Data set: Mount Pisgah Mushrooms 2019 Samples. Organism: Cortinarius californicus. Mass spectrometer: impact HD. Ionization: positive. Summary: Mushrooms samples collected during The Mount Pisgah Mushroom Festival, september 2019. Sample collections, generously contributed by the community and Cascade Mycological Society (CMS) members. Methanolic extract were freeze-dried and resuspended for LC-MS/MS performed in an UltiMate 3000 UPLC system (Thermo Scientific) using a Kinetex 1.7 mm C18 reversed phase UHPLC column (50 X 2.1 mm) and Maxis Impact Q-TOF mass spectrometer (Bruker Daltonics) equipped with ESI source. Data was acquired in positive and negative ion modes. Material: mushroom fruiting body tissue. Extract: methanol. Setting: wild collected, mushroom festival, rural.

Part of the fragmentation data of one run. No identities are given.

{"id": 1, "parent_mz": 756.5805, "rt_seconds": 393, "mass_to_charge": [144.0789,184.0548,236.1332,277.2022,331.1771,478.3494,480.3635,481.3654,496.3595,497.3620,498.3755,499.3788,575.4999,599.5027,600.5065,613.4827,667.4897,668.4942,669.5062,670.5161,754.5580,756.5804], "h": [6,9,40,6,6,12,19,5,71,23,91,23,8,38,14,11,14,7,12,5,13,100]}

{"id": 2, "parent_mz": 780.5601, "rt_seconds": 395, "mass_to_charge": [184.0538,185.0573,599.5015,691.4894,693.5082,694.5116,695.5220,696.5263,778.5615,780.5667], "h": [100,5,3,5,11,6,20,8,3,14]}

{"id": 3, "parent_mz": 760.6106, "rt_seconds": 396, "mass_to_charge": [144.0796,184.0527,236.1343,237.1377,263.2220,478.3486,480.3644,481.3699,496.3610,497.3633,498.3752,499.3784,500.3822,502.4079,575.5019,599.5023,600.5055,670.5098,671.5246,757.5833,758.5963,760.6112], "h": [3,3,17,2,2,3,13,3,17,7,56,18,3,2,4,12,5,2,2,11,61,100]}

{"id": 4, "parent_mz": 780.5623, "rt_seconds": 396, "mass_to_charge": [184.0540,185.0575,337.2651,537.3893,599.5046,693.5073,694.5117,695.5220,696.5269,708.5549,780.5706], "h": [100,6,4,4,4,11,7,20,10,4,13]}

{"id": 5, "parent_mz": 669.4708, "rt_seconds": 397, "mass_to_charge": [317.1992,373.2257,667.4561,669.4681], "h": [13,10,100,27]}

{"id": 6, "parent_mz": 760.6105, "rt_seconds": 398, "mass_to_charge": [144.0782,184.0540,236.1343,478.3504,480.3645,481.3660,496.3593,497.3646,498.3756,499.3786,500.3825,573.4875,575.4987,599.5014,600.5039,670.5093,671.5210,672.5248,673.5408,757.5820,758.5944,760.6108], "h": [3,3,15,3,11,3,15,5,54,16,3,3,2,7,5,5,4,2,2,8,61,100]}

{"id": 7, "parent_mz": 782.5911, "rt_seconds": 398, "mass_to_charge": [184.0541,185.0572,337.2651,415.2729,599.5005,693.5080,694.5135,695.5228,696.5288,697.5336,708.5558,780.5725,782.5934], "h": [100,5,4,4,6,21,11,42,19,4,6,17,28]}

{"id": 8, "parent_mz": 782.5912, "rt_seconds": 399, "mass_to_charge": [184.0538,185.0584,337.2634,599.4999,693.5089,694.5108,695.5242,696.5258,697.5270,708.5577,780.5689,782.5923], "h": [100,6,4,5,18,9,31,15,4,5,13,19]}

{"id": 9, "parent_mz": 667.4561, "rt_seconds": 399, "mass_to_charge": [122.0793,158.0605,194.0829,277.2054,317.1970,318.2013,351.2458,364.2733,373.2277,374.2311,375.2309,404.2915,456.3283,601.4327,622.0326,635.4449,653.4735,664.4394,664.9391,665.4388,665.9415,667.4559], "h": [1,1,1,1,11,3,1,2,8,2,1,1,1,1,1,1,1,11,6,3,1,100]}

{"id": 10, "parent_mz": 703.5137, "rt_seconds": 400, "mass_to_charge": [109.0754,184.0531,236.1342,244.2125,259.2283,276.2551,295.2702,337.2643,365.0930,367.2371,368.2421,423.2655,424.2720,428.3305,446.3457,496.3580,498.3751,502.4552,561.4830,562.4958,701.4987,703.5137], "h": [1,1,2,1,1,6,1,1,1,8,1,5,1,1,7,1,1,1,5,3,3,100]}

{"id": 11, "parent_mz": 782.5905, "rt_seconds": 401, "mass_to_charge": [184.0540,185.0582,207.9805,415.2751,599.5039,693.5095,694.5136,695.5225,696.5269,697.5281,706.5425,708.5529,780.5746,782.5924], "h": [100,6,4,3,5,21,8,37,17,5,3,6,16,27]}

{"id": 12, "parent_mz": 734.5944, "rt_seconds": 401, "mass_to_charge": [184.0541,208.1003,236.1340,454.3468,470.3448,471.3476,472.3589,473.3662,474.3728,475.3789,480.3638,496.3554,498.3763,499.3817,573.4856,574.4927,575.5010,599.5054,644.4919,731.5600,732.5791,734.5956], "h": [14,5,25,5,24,8,32,8,21,5,4,4,15,5,17,9,6,4,5,5,67,100]}

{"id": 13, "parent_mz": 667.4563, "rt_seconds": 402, "mass_to_charge": [139.0869,194.0842,229.1188,261.2067,291.1850,312.2417,313.2560,317.1974,318.2664,333.1928,337.2708,364.2793,365.1084,373.2239,404.2924,573.4825,622.0322,664.4877,664.9471,665.4204,665.4952,667.4556], "h": [2,6,2,2,3,4,2,9,2,3,3,2,2,10,5,3,5,6,2,3,9,100]}

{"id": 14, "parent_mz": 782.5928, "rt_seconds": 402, "mass_to_charge": [184.0540,185.0571,337.2624,415.2765,599.5016,693.5084,694.5128,695.5234,696.5275,697.5316,708.5556,709.5591,780.5728,782.5925], "h": [100,5,3,4,5,19,9,38,18,5,5,3,13,25]}

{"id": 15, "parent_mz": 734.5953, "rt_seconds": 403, "mass_to_charge": [184.0540,236.1345,454.3460,470.3425,471.3495,472.3596,473.3598,474.3743,475.3794,480.3646,496.3579,498.3760,499.3789,573.4869,574.4852,575.4995,590.4823,599.5021,644.4911,731.5635,732.5804,734.5956], "h": [18,18,6,20,7,33,9,17,4,5,6,16,4,7,4,6,5,5,5,5,47,100]}

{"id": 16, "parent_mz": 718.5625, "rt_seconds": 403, "mass_to_charge": [120.9403,158.0596,194.0841,236.1349,263.2225,337.2675,364.2764,365.2817,456.3277,457.3272,458.3430,460.3580,561.4839,575.5009,576.5073,577.5084,599.5014,600.5049,601.5095,621.4851,622.4879,718.5638], "h": [15,29,28,12,15,10,66,15,56,18,10,21,9,100,39,10,51,38,10,81,34,28]}

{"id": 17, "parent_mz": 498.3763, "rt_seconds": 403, "mass_to_charge": [144.0794,236.1334,237.1376,337.2628,365.1007,480.3652,481.3685,498.3751], "h": [5,100,16,4,3,18,9,86]}

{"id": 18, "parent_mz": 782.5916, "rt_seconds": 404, "mass_to_charge": [184.0539,185.0571,337.2627,415.2768,599.5021,693.5082,694.5104,695.5238,696.5264,697.5299,706.5392,708.5540,709.5583,780.5745,782.5903], "h": [100,4,4,4,7,22,11,48,22,6,3,6,3,20,32]}

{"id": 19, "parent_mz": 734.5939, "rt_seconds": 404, "mass_to_charge": [120.9413,163.9888,184.0549,208.1016,236.1340,454.3471,470.3443,471.3474,472.3575,473.3632,474.3747,475.3767,480.3635,496.3577,498.3765,573.4859,575.5002,590.4848,597.4804,695.4633,732.5787,734.5945], "h": [4,8,19,5,16,5,13,4,32,10,16,5,4,6,13,8,6,5,9,4,33,100]}

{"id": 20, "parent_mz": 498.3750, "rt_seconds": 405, "mass_to_charge": [95.0566,144.0775,154.9893,236.1338,237.1373,337.2664,463.2754,480.3628,481.3669,495.2959,496.3003,498.3749], "h": [3,5,4,100,10,4,3,16,3,24,15,71]}

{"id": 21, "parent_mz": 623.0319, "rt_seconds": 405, "mass_to_charge": [289.9285,331.9448,351.9484,353.9462,373.9577,391.9690,393.9648,413.9700,415.9708,455.9810,457.9799,475.9930,477.9837,540.0049,541.0115,558.0110,623.0327], "h": [5,6,5,5,4,5,17,8,7,14,4,17,31,87,9,29,100]}

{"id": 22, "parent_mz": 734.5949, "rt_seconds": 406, "mass_to_charge": [120.9404,163.9870,184.0539,208.1012,236.1337,454.3500,470.3423,472.3588,473.3631,474.3739,496.3575,498.3742,499.3794,573.4882,575.5015,597.4843,598.4861,644.5021,695.4633,731.5645,732.5789,734.5956], "h": [6,20,14,4,20,5,13,37,13,15,5,12,4,4,13,16,5,4,9,4,38,100]}

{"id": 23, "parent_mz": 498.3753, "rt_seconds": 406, "mass_to_charge": [236.1333,237.1370,463.2770,480.3619,495.2952,496.2988,498.3742], "h": [51,7,4,8,100,50,39]}

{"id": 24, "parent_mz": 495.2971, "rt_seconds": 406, "mass_to_charge": [95.0579,144.0780,236.1336,237.1343,263.2250,337.2632,362.1883,363.1885,463.2760,464.2893,480.3642,481.3622,493.2401,495.2960], "h": [1,2,26,1,1,2,1,1,3,1,3,1,1,100]}

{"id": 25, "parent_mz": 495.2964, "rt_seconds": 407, "mass_to_charge": [95.0567,144.0780,154.9898,236.1339,237.1362,337.2640,463.2752,480.3625,495.2952], "h": [3,5,5,93,8,6,4,17,100]}

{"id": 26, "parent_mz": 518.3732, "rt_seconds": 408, "mass_to_charge": [104.0792,109.0747,122.0704,123.0150,124.9781,184.0542,193.0611,237.0930,305.1197,361.1856,363.1988,417.2505,417.2831,418.2564,433.2850,434.2849,461.2848,473.3155,515.3538,515.3865,515.4291,516.2679], "h": [18,7,4,9,6,100,4,5,13,43,5,9,11,7,64,15,5,12,5,5,6,8]}

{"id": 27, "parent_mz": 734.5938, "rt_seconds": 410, "mass_to_charge": [120.9404,163.9870,184.0542,236.1346,439.2160,454.3477,470.3427,472.3595,473.3621,474.3727,480.3618,496.3606,498.3750,575.5018,576.5046,597.4857,598.4869,644.4927,695.4653,696.4684,732.5801,734.5954], "h": [19,36,7,18,4,7,11,38,10,14,4,7,13,27,8,39,10,4,16,5,43,100]}

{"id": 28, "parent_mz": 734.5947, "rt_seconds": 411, "mass_to_charge": [120.9406,163.9873,184.0528,208.1010,236.1336,454.3478,470.3416,472.3599,473.3618,474.3758,475.3779,496.3569,498.3749,499.3771,575.5022,576.5042,597.4855,598.4893,695.4634,696.4683,732.5790,734.5955], "h": [12,37,6,4,16,7,11,33,10,14,4,5,13,5,22,8,30,9,18,4,42,100]}

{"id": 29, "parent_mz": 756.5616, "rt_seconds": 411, "mass_to_charge": [144.0798,184.0540,185.0574,236.1344,237.1368,478.3507,480.3646,481.3654,496.3598,497.3635,498.3760,499.3792,573.4830,575.5035,599.5030,600.5065,667.4921,669.5084,670.5089,756.5663], "h": [4,93,5,26,3,5,18,5,26,9,100,23,4,4,14,6,3,10,4,13]}

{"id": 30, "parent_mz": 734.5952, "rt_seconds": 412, "mass_to_charge": [120.9403,163.9867,184.0544,208.0998,236.1343,454.3475,470.3461,472.3584,473.3627,474.3744,480.3648,496.3599,498.3764,575.5031,576.5054,597.4847,598.4879,619.4722,695.4637,696.4666,732.5789,734.5947], "h": [13,36,5,5,16,5,9,36,11,13,4,6,15,21,7,32,10,4,18,6,36,100]}
